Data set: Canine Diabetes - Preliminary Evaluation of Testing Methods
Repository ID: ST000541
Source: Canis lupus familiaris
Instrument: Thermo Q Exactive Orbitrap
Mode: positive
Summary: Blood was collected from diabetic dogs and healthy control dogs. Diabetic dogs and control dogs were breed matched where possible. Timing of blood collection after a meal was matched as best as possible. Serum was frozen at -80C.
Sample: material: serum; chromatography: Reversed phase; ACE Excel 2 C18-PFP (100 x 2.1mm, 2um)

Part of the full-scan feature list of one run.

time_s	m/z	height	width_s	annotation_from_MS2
3	135.0788	3.2e6	1
3	149.0818	1.6e6	1
4	128.0564	4.1e6	1
4	127.0724	2.6e6	1
4	113.0454	2.5e6	1
4	129.0404	1.9e6	1
4	126.0772	9.9e5	1
4	172.9560	1.4e7	1
4	434.2288	9.4e6	1
4	90.5067	6.9e6	1
4	758.5681	3.1e6	1
4	113.0164	4.9e6	1
4	124.0867	4.8e6	1
4	77.9985	4.4e6	1
4	406.7471	3.3e6	1
4	91.5044	3.1e6	1
4	101.0709	2.9e6	1
4	85.0760	2.3e6	1
4	419.7545	1.3e6	1
4	139.9877	1.1e6	1
4	282.9096	1.1e6	1
4	784.5827	1.1e6	1
4	782.5681	1.1e6	1
4	247.1659	1.1e6	1
4	128.1181	9.8e5	1
4	788.6149	9.5e5	1
4	111.0199	9.2e7	1
4	109.5219	3.7e7	1
4	112.0176	3.6e7	1
4	98.0137	1.7e7	1
4	99.5120	1.2e7	1
4	89.0082	8.6e6	1
4	181.9877	6.7e6	1
4	131.5333	6.1e6	1
4	100.5099	5.0e6	1
4	122.5470	3.8e6	1
4	186.9805	2.9e6	1
4	132.5310	2.4e6	1
4	111.5185	2.3e6	1
4	144.9819	2.0e6	1
4	140.9613	1.8e6	1
4	118.0861	1.6e6	34	C5H12NO2+
4	114.0163	1.4e6	1
4	110.0200	4.6e8	1
4	98.5120	2.2e8	1
4	89.5066	1.1e8	1
4	182.9847	8.6e7	1
4	102.0338	5.2e7	1
4	110.5211	4.5e7	1
4	109.0227	2.8e7	1
4	141.9583	2.3e7	1
4	99.0135	1.3e7	1
4	97.5145	1.3e7	1
4	81.5205	1.1e7	1
4	154.9899	1.1e7	1
4	113.9634	7.6e6	1
4	88.5090	6.3e6	1
4	167.0124	6.2e6	4
4	90.0085	5.5e6	1
4	180.9894	5.1e6	1
4	102.5354	4.5e6	1
4	328.9143	2.9e6	1
4	138.9950	2.6e6	1
4	117.0277	2.4e6	1
4	287.8877	2.2e6	1
4	159.9688	2.2e6	1
4	224.0111	2.0e6	1
4	145.0349	1.7e6	3
4	139.9629	1.4e6	1
4	148.4741	1.3e6	1
4	119.0253	1.2e6	1
4	130.5331	1.1e6	1
4	162.9978	1.1e6	3
5	171.9925	2.5e6	2
5	199.9872	1.1e6	3
5	158.9610	2.2e6	11
8	101.0597	1.3e6	16
10	115.0753	1.6e6	19	C6H11O2+
12	74.0601	1.4e6	26
14	119.0814	1.2e6	24	C4H11N2O2+
33	159.9689	3.9e6	27
34	141.9584	5.9e6	28
37	90.5258	2.6e7	5
37	125.9861	1.3e7	4
37	99.5311	1.1e7	5
37	79.0179	8.1e6	5
37	143.9966	7.6e6	5
37	128.0191	6.1e6	4
37	88.0232	5.8e6	6
37	102.9701	3.7e6	4
37	84.9596	2.9e6	4
37	70.0125	2.5e6	5
37	110.0086	2.4e6	4
37	146.1649	2.3e6	6	spermidine, C7H19N3 [M+H]+
37	81.5206	2.2e6	4
37	151.0349	2.0e6	4
37	82.5371	1.8e6	4
37	105.0032	1.7e6	4
37	91.0273	1.6e6	5
37	148.9757	1.3e6	5
37	120.9807	1.3e6	4
37	130.9651	1.3e6	4
37	162.0070	1.2e6	5
37	146.0295	1.1e6	4
37	140.0679	2.9e6	3
37	147.1125	2.6e6	3
37	152.9468	2.0e6	2
38	220.9341	2.2e6	3
39	362.9252	2.4e7	3
39	294.9381	2.1e7	3
39	430.9126	1.8e7	3
39	498.9001	8.7e6	3
39	566.8874	6.5e6	3
39	634.8747	4.9e6	3
39	83.0215	1.1e6	5
40	226.9509	1.5e8	4
40	90.9766	7.9e7	5
40	158.9637	6.6e7	4
40	242.9248	8.5e6	3
40	82.0263	8.5e6	5
40	106.9504	2.1e6	4
40	378.8992	1.9e6	2
40	174.9377	1.8e6	4
40	310.9120	1.6e6	2
40	488.8712	1.1e6	2
40	284.9093	5.6e6	3
40	352.8964	5.0e6	3
40	191.0762	2.3e6	3
40	420.8838	2.2e6	2
40	286.9063	1.8e6	4
40	354.8934	1.6e6	4
41	216.9222	5.5e7	3
41	80.9478	4.1e7	3
41	218.9191	1.8e7	3
41	82.9448	1.5e7	3
41	138.9062	1.1e7	3
41	148.9350	8.0e6	3
41	140.9032	7.9e6	3
41	96.9217	5.7e6	3
41	150.9320	2.7e6	3
41	98.9187	1.9e6	2
42	200.0402	8.2e6	2
42	198.8617	4.9e6	3
42	196.8647	4.9e6	3
42	256.8200	4.6e6	3
42	254.8229	3.8e6	3
42	258.8171	2.2e6	3
42	150.0135	1.7e6	3
42	177.0243	9.9e5	3
43	175.1186	9.1e7	3
43	156.0765	3.3e7	3
43	219.0260	1.4e7	3
43	178.0583	1.3e7	3
43	191.0398	1.2e7	2
43	261.0105	6.5e6	2
43	148.0036	4.3e6	3
43	169.9856	3.3e6	3
43	161.1281	2.7e6	3
43	155.0425	2.4e6	3
43	133.0606	2.4e6	2
43	164.0292	2.1e6	2
43	106.0498	1.9e6	2
43	126.1025	1.7e6	2
43	110.0711	1.3e6	2
43	176.1153	9.8e5	2
43	203.0521	2.5e8	3
43	192.0739	3.7e7	2
43	189.1593	3.1e7	3
43	185.0319	7.6e6	3
43	126.0218	6.7e6	2
43	142.0473	2.4e6	4
43	83.0603	1.8e6	3	C4H7N2+
43	384.1183	1.2e6	2
44	147.0761	2.0e8	4
44	169.0581	1.3e8	4
44	130.0497	4.4e7	4
44	90.0549	2.6e7	4
44	249.0950	1.0e7	2
44	145.0494	6.8e6	3
44	151.0475	6.7e6	4
44	152.0315	6.3e6	3
44	127.0388	6.0e6	3
44	85.0283	5.1e6	2
44	97.0283	3.8e6	2
44	114.0605	3.8e6	2
44	270.1175	3.3e6	2
44	163.0597	2.4e6	3
44	144.0653	2.3e6	3
44	171.0889	2.0e6	2
44	74.0600	1.5e6	3
44	148.0732	1.4e6	2
44	84.0441	1.2e6	3
44	170.0919	2.3e8	2
44	120.0654	3.7e7	3
44	227.1132	2.5e7	2
44	198.0967	5.7e6	5
44	124.0868	5.0e6	2
44	325.1119	4.3e6	3
44	157.1697	3.2e6	2
44	102.0549	2.6e6	3
44	180.0862	1.9e6	4
44	315.1266	1.9e6	2
45	132.0653	1.4e7	3
45	391.1007	2.9e6	2
45	154.0473	1.5e6	3
45	223.0919	4.0e6	2
45	241.1025	3.5e6	2
45	258.1093	8.5e6	2
45	280.0912	8.1e6	2
45	148.0424	3.5e6	2
45	245.0736	3.3e6	2
45	218.1494	2.3e6	2
45	177.1229	1.0e6	1
46	121.0718	1.3e8	2
46	188.0348	2.8e7	2
46	198.1232	2.0e7	2
46	241.1287	1.9e7	2
46	120.0766	7.3e6	3
46	122.0688	2.0e6	2
46	205.1541	1.7e6	2
46	263.1107	1.1e6	2
46	148.0601	9.2e6	2
46	191.1385	4.8e6	1
46	189.1342	2.0e6	2
46	204.0086	1.7e6	2
46	150.1122	1.7e6	1
46	220.1051	1.5e6	1
46	120.1019	1.2e6	1
46	353.0801	1.2e6	2
46	83.0215	1.2e6	4
46	198.0846	1.1e7	2
47	308.2171	3.0e6	1
47	210.0166	1.4e6	2
47	166.0529	9.5e7	3
47	176.1026	4.6e7	3
47	257.1464	1.4e7	2
47	159.0761	8.9e6	3
47	118.0616	3.5e6	1
47	164.0916	2.0e6	2	C6H14NO4+
47	149.0265	1.6e6	3
47	119.0337	1.5e6	3
47	115.0364	1.1e6	2
48	181.0325	1.0e7	3
48	100.0504	3.1e6	2
49	118.0860	1.0e9	3
49	235.1645	7.2e7	3
49	159.0509	3.6e7	3
49	140.0678	1.0e7	3
49	116.0457	6.6e6	3
49	119.0832	3.4e6	3
49	352.2432	1.6e6	3
49	128.5213	1.4e6	3
49	137.5266	1.0e6	3
49	104.0705	2.8e7	3
49	263.0704	3.1e6	2
49	260.0581	1.1e6	2
50	104.1069	7.6e7	3
50	221.1853	5.2e7	4
50	187.0572	1.8e7	4
50	129.0544	1.5e7	3
50	182.1019	9.6e6	3
50	266.0826	6.0e6	3
50	165.0754	3.4e6	4
50	143.0413	2.8e6	4
50	99.0440	2.5e6	3
50	134.0809	2.5e6	5	C5H12NO3+
50	140.5384	1.8e6	4
50	81.0335	1.2e6	3
50	111.0439	1.2e6	4	C6H7O2+
50	192.0349	1.1e6	3
50	115.0869	1.0e6	6
50	264.9996	1.0e6	4
50	147.0650	9.8e5	6
51	182.0478	9.9e6	4
51	131.5333	4.7e6	4
51	191.1497	1.6e6	2
51	249.0275	1.3e6	4
51	122.5279	1.2e6	4
52	116.0705	9.6e8	3
52	138.0523	1.4e7	3
52	70.0651	1.3e7	3
52	130.0611	5.0e6	3
52	171.0509	4.2e6	4
52	231.1334	3.4e6	3
52	117.0677	3.1e6	3
52	137.0805	1.4e6	3
52	211.0432	9.6e5	2
52	147.0220	4.0e6	3
52	365.1045	1.2e6	2
53	129.0656	5.2e7	3
53	199.0629	1.5e6	3
53	161.0918	1.3e6	3
54	148.0965	5.1e6	4	C6H14NO3+
54	137.0707	4.6e6	4
54	163.0596	2.0e6	4
54	278.0798	1.3e6	3
54	106.0862	1.2e6	2
54	132.0766	4.9e7	3
54	76.0757	1.3e7	3
54	135.0953	1.1e7	3
54	317.0551	2.6e6	3
54	276.1183	2.1e6	3
54	117.0544	1.4e6	5
55	132.1015	7.4e6	3
55	189.1341	7.0e6	3
56	114.0661	6.5e8	3
56	227.1244	5.4e7	3
56	190.1181	1.0e7	3
56	115.0631	7.6e6	3
56	136.0478	7.1e6	3
56	249.1062	4.4e6	3
56	138.0548	4.1e6	4	C7H8NO2+
56	189.0614	2.0e6	3
56	142.0244	1.1e6	3
58	162.1121	2.9e8	3	C7H16NO3+
58	293.0971	1.6e6	4	EDTA, C10H16N2O8 [M+H]+
58	184.0939	1.4e6	3
58	163.1095	1.0e6	3
58	175.1073	3.6e7	3
58	127.0500	1.2e6	3
60	143.0813	3.1e6	3
60	148.0965	1.5e6	5
60	103.0389	1.2e6	6
60	184.0713	1.1e6	3
61	203.1498	1.3e7	4
61	233.1239	1.4e6	3
61	239.1231	1.0e6	2
62	120.0654	2.7e7	4	C4H10NO3+
62	142.0474	1.8e6	3
62	144.1017	3.9e7	3
62	166.0836	1.6e6	3
63	229.1290	1.4e6	3	C9H17N4O3+
65	173.1646	1.5e6	3
65	143.0813	1.1e6	4
65	148.0602	1.0e6	3
66	141.0656	2.0e7	3
66	198.0870	1.5e6	3
66	175.0710	1.2e6	3
66	181.0525	2.5e6	3	C6H13O4S+
67	203.0343	1.8e6	3
67	298.1312	1.3e6	3
68	118.0861	6.5e8	4
68	72.0808	4.5e7	4
68	140.0679	6.7e6	4
68	119.0832	2.2e6	4
68	101.0598	1.1e6	4
69	132.0653	6.6e6	4
69	217.1179	1.2e6	3
70	160.0965	1.4e6	3
71	171.0761	1.2e7	3
71	104.0705	2.2e6	3
71	128.0817	9.5e5	3
72	118.0500	1.9e6	3
72	173.0417	1.1e6	3
72	148.0966	2.8e7	3
72	130.0862	8.5e6	4	C6H12NO2+
72	119.0177	8.5e6	4
72	115.0285	8.3e6	5
72	174.9911	5.1e6	4
72	103.5204	4.9e6	4
72	130.5256	4.6e6	4
72	128.0230	3.4e6	4
72	135.0027	2.0e6	4
72	106.0231	2.0e6	5
72	193.0016	1.9e6	5
72	205.0284	1.7e6	4
72	170.0122	1.3e6	5
72	94.5151	1.3e6	4
72	188.0227	1.3e6	5
72	233.9815	1.2e6	4
73	133.0606	4.0e6	3
73	155.0424	1.4e6	3
73	115.0501	1.4e6	3
74	280.1385	1.2e6	3
74	219.0970	1.2e6	3
75	156.1017	1.8e6	3
76	146.1173	3.9e7	4
76	141.0658	1.9e6	3
76	189.1229	3.3e6	4
77	144.1018	1.3e6	4
77	102.0338	1.0e6	20
78	189.0866	2.2e6	4
79	102.0549	2.2e6	4
79	115.0502	2.1e6	3
80	180.0685	4.1e6	3
80	116.0705	2.4e6	5	C5H10NO2+
84	141.9584	5.5e6	308
85	150.0581	1.1e8	4	Methionine, C5H11NO2S [M+H]+
85	133.0316	1.1e7	3
85	104.0528	3.9e6	4	C4H10NS+
85	166.0529	2.8e6	6
85	148.0427	2.4e6	6
85	172.0400	1.3e6	3
85	267.0581	1.8e6	4
86	245.0762	3.6e6	4	C9H13N2O6+
86	171.5337	1.5e6	4
89	134.0810	1.1e7	5	C5H12NO3+
89	129.0520	1.0e6	3
94	130.0974	3.0e6	4
95	274.1026	7.9e7	5
